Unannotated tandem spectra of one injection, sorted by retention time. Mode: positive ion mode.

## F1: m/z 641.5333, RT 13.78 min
- 639.5148/7.5
- 641.5336/100.0

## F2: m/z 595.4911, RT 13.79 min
- 593.5085/4.6
- 595.4902/100.0

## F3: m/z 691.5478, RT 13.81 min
- 690.4882/4.1
- 691.5468/100.0

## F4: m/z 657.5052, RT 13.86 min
- 281.2475/6.3
- 654.5386/4.3
- 655.5279/4.9
- 657.5048/100.0

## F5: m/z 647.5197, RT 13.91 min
- 644.5419/1.8
- 647.5198/100.0

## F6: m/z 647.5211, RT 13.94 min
- 269.2448/6.9
- 645.5460/2.2
- 647.5203/100.0

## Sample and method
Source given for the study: Homo sapiens
Mass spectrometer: maXis
Run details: health: no asthma; material: child mattress dust
Title: Mattress Dust
